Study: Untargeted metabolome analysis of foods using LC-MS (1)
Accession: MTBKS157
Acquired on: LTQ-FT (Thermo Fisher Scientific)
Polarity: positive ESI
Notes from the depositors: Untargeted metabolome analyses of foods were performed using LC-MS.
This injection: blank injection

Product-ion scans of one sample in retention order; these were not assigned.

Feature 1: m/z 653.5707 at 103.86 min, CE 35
201.2141:33 203.0823:33 205.2188:21 229.2023:16 351.6636:30 355.2880:58 383.1839:44 389.1458:63 401.3450:26 419.2616:26 471.7119:24 611.8178:20 634.7792:30 635.5363:100

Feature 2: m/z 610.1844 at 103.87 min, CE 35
221.1471:6 267.0895:18 281.1502:10 355.0381:100 371.0539:7 380.3375:3 414.9873:6 495.3453:4 535.2726:3 560.7143:3 577.3001:4 579.2153:3 591.9036:16 592.7834:10

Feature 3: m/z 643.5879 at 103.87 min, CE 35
336.3583:28 406.1624:8 465.6664:19 467.7072:11 523.1334:78 525.5010:15 547.4609:14 559.5589:9 572.4572:9 576.6747:10 577.4171:8 608.4024:14 626.5175:57 627.3130:100

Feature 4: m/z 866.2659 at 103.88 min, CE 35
355.1158:31 356.1992:48 370.8861:16 372.0374:16 429.9155:14 504.3348:13 518.9960:19 607.1252:23 611.5405:14 656.3777:13 744.3136:94 848.1379:100 849.1761:21 849.8083:26

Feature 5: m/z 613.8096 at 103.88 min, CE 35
251.1153:21 287.0817:40 356.4382:29 358.2075:45 382.8160:27 400.2212:14 463.2776:12 524.0667:43 564.6926:13 568.3327:45 574.9806:16 595.3965:19 596.3256:100 597.4352:18

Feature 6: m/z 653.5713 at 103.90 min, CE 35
215.0545:62 341.1257:38 355.0508:43 373.2949:38 383.4471:73 401.3274:100 403.6630:42 441.1748:71 443.3002:59 459.7657:62 549.5208:57 586.6386:84 634.9065:36 636.4984:37

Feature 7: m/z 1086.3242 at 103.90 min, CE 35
356.1818:83 478.2875:100 498.6925:72 504.1019:39 750.4036:67

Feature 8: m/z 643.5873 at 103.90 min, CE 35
327.3498:12 406.6533:14 415.2523:11 431.4039:40 463.3177:12 513.6534:14 515.8204:26 523.3521:50 546.6602:19 559.9243:11 568.2567:17 577.6671:20 613.2423:25 627.3942:100

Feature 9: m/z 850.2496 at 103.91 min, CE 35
344.3488:11 354.9694:16 420.2003:16 549.9349:11 700.3845:12 709.2419:17 728.0748:15 772.9183:20 784.9464:11 814.3834:47 815.0076:20 831.8396:45 832.4907:100 833.5084:35

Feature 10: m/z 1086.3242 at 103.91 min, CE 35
341.0143:78 370.8661:46 634.2887:31 641.7275:100 805.9087:56 816.0026:23 907.7264:20 994.5024:38 1049.6382:75 1067.7507:35

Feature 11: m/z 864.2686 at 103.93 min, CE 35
267.0746:27 280.9176:97 357.0421:66 371.0592:100 397.2963:46 445.2843:33 477.4639:93 503.1062:27 523.2090:55 557.7955:41 725.3406:77 729.4825:27 743.2189:18 847.4797:28

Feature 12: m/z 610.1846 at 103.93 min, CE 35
221.1614:8 267.0964:9 281.1979:6 284.9781:6 298.1737:15 355.0361:100 370.8347:5 556.4743:5 572.1981:7 574.0045:5 575.2770:6 577.2363:6 591.6948:6 593.3177:5

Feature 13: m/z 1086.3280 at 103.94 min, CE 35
325.3156:18 429.0994:15 430.1096:43 474.5231:68 523.3074:23 698.6891:36 713.5707:20 793.8075:28 1002.7837:39 1021.0664:39 1037.3257:100 1041.7903:44 1069.9585:73 1071.7416:46

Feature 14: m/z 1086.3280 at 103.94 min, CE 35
716.7888:100 807.9546:31 856.9703:29

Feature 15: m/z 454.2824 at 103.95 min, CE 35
152.9163:17 167.1208:23 183.1414:33 197.0431:20 277.1843:22 306.8223:17 365.0714:18 404.9319:35 408.3370:18 412.7216:20 422.3229:36 423.1873:42 436.2680:100 437.2826:29

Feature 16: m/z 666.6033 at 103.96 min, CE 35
289.1634:100 336.0383:38 390.0711:40 393.4312:19 426.4437:15 511.3417:16 579.3882:13 617.8987:15 631.1395:64 649.2491:24

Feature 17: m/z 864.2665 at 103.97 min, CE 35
258.9658:41 267.3069:28 281.0694:75 285.0834:23 299.3549:21 354.9153:32 370.7075:74 373.3255:51 469.4528:11 518.9987:16 743.6254:19 799.5043:20 800.4511:11 847.2587:100

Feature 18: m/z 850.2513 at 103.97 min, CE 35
313.0879:40 352.8989:64 356.0605:33 370.7267:53 430.0952:42 550.5630:29 618.2967:21 691.6099:33 693.4058:32 776.2363:50 802.0301:40 807.0029:28 815.4249:100 833.3110:83

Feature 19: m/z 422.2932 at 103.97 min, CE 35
254.3035:14 254.9979:10 264.8097:12 280.9128:15 332.1497:18 337.1992:12 338.8985:19 355.4033:33 362.6852:24 372.9266:37 387.0645:20 391.0939:100 404.1826:28 404.8964:22

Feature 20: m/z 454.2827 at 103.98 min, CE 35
169.1143:22 173.0020:39 198.9684:20 277.2855:23 322.8975:20 363.9309:30 387.2445:42 390.3173:32 405.0908:47 412.3390:34 422.4765:100 423.5181:24 436.2351:66 437.1805:32

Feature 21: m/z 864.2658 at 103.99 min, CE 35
281.1310:31 285.1134:26 329.1797:16 341.0724:16 354.8862:65 371.1473:29 373.2143:39 429.1388:16 507.2290:29 743.4783:43 795.9735:34 814.5671:30 832.4035:31 847.3235:100

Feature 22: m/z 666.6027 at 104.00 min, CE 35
311.9170:10 341.1055:19 430.4852:31 434.4936:16 465.1938:14 516.1796:22 531.7265:27 560.4695:13 595.9919:14 606.8266:25 618.5932:41 636.2567:34 649.3178:100 650.1879:35

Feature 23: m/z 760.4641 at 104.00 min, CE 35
265.0455:5 309.3746:3 373.1252:13 403.2221:3 417.0597:4 611.0709:3 639.2593:17 672.7523:2 696.5740:3 699.5523:3 714.9167:8 725.0064:4 741.9785:7 743.2563:100

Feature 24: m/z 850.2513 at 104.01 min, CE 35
331.1116:61 355.3382:28 397.8050:29 444.0738:30 529.2387:19 585.6764:60 590.5756:52 599.7188:47 749.5248:33 756.3987:52 765.0287:46 812.2251:28 815.2128:25 833.1865:100

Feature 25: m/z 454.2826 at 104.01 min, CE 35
134.9226:10 163.0622:20 165.0703:10 191.0461:9 213.2638:10 221.2107:8 235.1371:11 278.8112:17 326.0693:14 387.0981:23 405.3905:14 422.6866:19 436.1284:100 437.0428:33

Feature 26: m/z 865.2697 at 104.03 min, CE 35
251.1959:12 311.1985:10 341.0128:8 356.0939:11 433.2139:15 446.0495:20 473.4272:11 741.2227:9 743.2996:54 797.0754:8 797.7531:8 815.7222:19 847.4548:100 848.4031:38

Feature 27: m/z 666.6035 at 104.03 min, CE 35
188.1130:21 269.2794:34 283.3075:39 372.9460:100 569.2883:28 585.4084:26 586.1968:15 593.3471:27 600.8598:18 618.3914:28 621.3942:34 623.2613:34 633.8317:23 649.4617:31

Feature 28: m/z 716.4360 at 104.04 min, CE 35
220.8831:7 313.2164:8 341.1727:4 355.1942:10 371.0131:10 409.3106:6 463.0401:13 551.5543:16 567.5860:7 595.3460:54 641.4556:12 667.1720:4 698.9712:100 699.6714:43

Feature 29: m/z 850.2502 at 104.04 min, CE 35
356.2871:100 373.3586:54 469.1259:60 555.7404:17 569.6652:44 578.4244:16 594.0457:19 648.7275:43 763.3628:48 789.1845:33 792.4514:51 801.4431:36 815.1097:57 833.3825:30

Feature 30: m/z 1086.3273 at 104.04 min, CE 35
520.8435:100 823.3789:74 980.5640:27 1025.9717:17 1068.2816:34

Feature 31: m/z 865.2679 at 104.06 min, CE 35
297.8384:17 342.1596:18 355.1316:100 356.2852:20 372.1794:30 429.1989:47 525.0780:16 592.9482:16 670.7394:24 696.9160:24 743.3018:85 833.7332:18 847.2382:78 848.5542:81

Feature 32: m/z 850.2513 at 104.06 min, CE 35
283.2648:31 355.9974:24 373.1495:61 420.6865:33 503.8563:27 505.0439:28 611.3392:48 617.3607:31 789.5274:55 802.6823:45 803.6356:23 815.7232:27 816.5617:28 833.8751:100

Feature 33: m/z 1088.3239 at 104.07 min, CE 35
341.2217:55 437.2729:100 461.9099:97

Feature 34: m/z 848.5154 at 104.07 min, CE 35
297.1201:24 313.2487:52 373.3116:21 477.4272:15 546.8802:19 605.9492:56 637.2436:100 683.4551:14 711.5525:35 726.9877:37 759.0645:24 798.4172:44 802.5674:49 831.2968:15

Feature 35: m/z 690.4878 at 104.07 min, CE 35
303.1895:35 318.1821:46 345.3076:33 379.3217:25 424.8319:33 434.8059:42 451.4844:38 455.4473:24 563.0750:39 579.3537:48 624.2819:29 643.7408:45 672.5869:100 673.9230:31

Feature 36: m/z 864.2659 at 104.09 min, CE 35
341.4114:6 355.2041:9 356.1017:11 370.8524:8 605.7785:8 647.6245:7 742.6143:13 743.3617:47 744.2527:7 761.7996:10 803.5684:6 815.4789:10 847.2950:100 848.3328:19

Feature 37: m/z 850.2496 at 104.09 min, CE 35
252.9877:43 281.1830:37 334.9184:55 356.3103:46 384.7173:48 443.0706:18 496.3847:29 543.2928:23 578.2502:50 757.0657:57 767.0986:25 812.3069:48 834.5459:100

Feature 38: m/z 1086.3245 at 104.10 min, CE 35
287.6934:100 380.2867:23 680.4601:30 1029.4590:18 1068.8243:66

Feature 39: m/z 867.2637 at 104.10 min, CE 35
269.1839:80 273.2522:63 281.1100:72 282.1828:50 355.0653:44 372.7350:96 375.1922:65 401.8685:98 431.3264:50 446.8694:80 528.3703:62 797.2282:61 806.7072:50 816.5675:100

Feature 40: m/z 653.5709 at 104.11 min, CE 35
313.2341:31 355.3839:19 356.1509:11 383.3221:91 389.2776:67 395.7126:13 442.2114:14 556.6207:26 585.3511:50 587.2226:27 591.7076:19 605.3085:89 623.3795:21 636.6912:100

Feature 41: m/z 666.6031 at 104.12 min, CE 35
189.1794:31 190.2066:24 267.1941:53 274.9502:21 309.6729:35 313.3044:41 369.2797:33 469.4772:32 555.2065:38 577.1191:28 599.5424:28 617.5181:100 632.5450:26 635.3556:79

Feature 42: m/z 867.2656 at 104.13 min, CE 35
283.3024:74 284.2383:33 354.8770:35 357.2265:37 370.8185:39 372.2926:61 444.8197:31 446.8561:41 745.2324:64 775.8745:30 799.4196:36 817.4860:35 848.6262:63 849.5109:100

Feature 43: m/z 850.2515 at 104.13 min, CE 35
283.2650:32 357.2145:39 370.8831:32 444.6596:42 661.6688:38 664.6760:47 665.7587:100 697.3653:56 744.1299:34 768.8726:34 816.7174:28 820.7580:46 833.4772:69 834.1636:80

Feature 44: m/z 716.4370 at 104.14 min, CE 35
221.2737:8 329.0667:7 359.1684:9 372.9344:7 415.1409:8 444.7265:9 505.4551:16 567.1187:21 595.3526:13 655.5882:12 684.1782:11 685.2583:7 698.7568:68 699.4514:100

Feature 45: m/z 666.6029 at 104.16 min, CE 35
223.1306:38 251.8317:15 485.2388:16 498.4875:19 571.3102:17 575.6177:25 581.2712:41 593.5718:17 599.1068:18 617.4255:24 620.7599:22 630.3016:20 635.1326:84 648.6978:100

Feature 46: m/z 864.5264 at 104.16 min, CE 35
267.2509:19 281.1063:22 284.9726:13 329.1935:12 341.2621:14 355.2186:36 371.2725:17 480.5085:15 503.1713:10 551.4128:16 567.0705:11 639.0264:19 743.4133:20 847.3051:100

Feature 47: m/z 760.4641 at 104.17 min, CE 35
419.1121:2 449.7268:4 501.2956:2 667.0429:7 711.5627:5 724.2009:9 743.3079:100 743.9329:4

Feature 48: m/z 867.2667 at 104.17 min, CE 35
269.1543:69 355.8570:46 357.1554:59 370.4580:19 372.8429:59 429.0901:42 446.1525:17 491.0853:16 578.6389:34 745.2389:25 748.8870:18 799.7126:39 817.5341:22 849.5174:100

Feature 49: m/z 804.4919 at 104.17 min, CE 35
359.6017:97 491.3057:100 683.2084:21 787.2376:88

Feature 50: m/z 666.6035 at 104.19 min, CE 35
258.3221:27 371.3224:23 390.0982:30 439.1332:34 513.3325:43 522.3269:24 607.8055:14 610.6356:17 616.5984:33 617.3453:23 619.7205:32 621.5165:29 635.4284:100 648.6138:79

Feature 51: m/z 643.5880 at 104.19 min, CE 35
264.9856:24 267.1570:57 283.0873:27 292.1390:38 303.1158:30 371.3191:27 408.4998:15 446.1709:13 473.5244:44 508.1482:22 612.2822:100 625.2421:30 626.3657:18

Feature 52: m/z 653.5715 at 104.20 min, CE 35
200.7814:46 212.9080:63 299.3198:74 311.3501:52 313.2003:34 329.3979:62 404.6702:55 407.3234:55 424.0255:53 437.3417:100 541.9370:99 569.7963:43 618.2491:60 636.9751:69

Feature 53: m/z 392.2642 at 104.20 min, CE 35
149.1797:13 163.0486:21 178.9717:17 197.0608:17 201.8333:12 216.7560:19 289.1386:44 311.2419:32 318.3304:24 325.1967:18 342.7206:23 346.9561:14 361.0395:100 374.2844:18

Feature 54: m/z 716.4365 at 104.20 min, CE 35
265.2279:14 268.9323:6 285.0394:8 321.8450:8 371.0662:10 410.9681:13 417.2715:16 429.6890:12 594.6417:14 631.4919:6 662.6450:7 684.1454:13 685.3420:10 699.3076:100

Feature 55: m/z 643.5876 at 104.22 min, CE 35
267.9106:23 286.9291:40 329.0816:40 430.2178:25 518.1562:100 534.3012:7 621.6207:17 626.2993:47

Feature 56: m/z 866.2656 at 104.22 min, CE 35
251.1082:64 281.1863:77 330.2227:51 355.0903:100 355.8397:21 478.3851:53 505.0416:57 671.7274:53 698.4146:30 744.1993:88 761.6413:72 818.8149:38 848.1239:53 849.6296:20

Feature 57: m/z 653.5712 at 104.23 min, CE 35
289.2842:23 314.3307:34 341.2701:25 369.2244:51 383.3266:100 401.2831:19 411.2584:19 459.1850:22 485.7572:23 549.5095:20 593.3475:19 605.7062:34 623.5873:73 637.5303:21

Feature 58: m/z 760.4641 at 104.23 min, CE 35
224.9182:4 269.2158:5 288.1407:4 325.3259:6 445.3500:5 491.9720:4 611.2010:7 639.0850:6 639.7324:4 678.6462:4 693.8271:5 699.4578:6 742.9128:44 743.5259:100

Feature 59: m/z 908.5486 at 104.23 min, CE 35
283.1693:14 311.0433:4 433.3647:11 454.2399:13 523.4855:11 541.5208:6 625.5887:9 780.9912:5 787.3074:28 891.3622:100

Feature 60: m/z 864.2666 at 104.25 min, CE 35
281.1374:100 342.2111:54 355.1148:68 356.2018:34 357.1042:37 429.7305:42 445.6802:55 446.7231:41 743.9382:40 744.5489:56 760.4894:35 815.4190:32 847.9839:74 848.5941:61
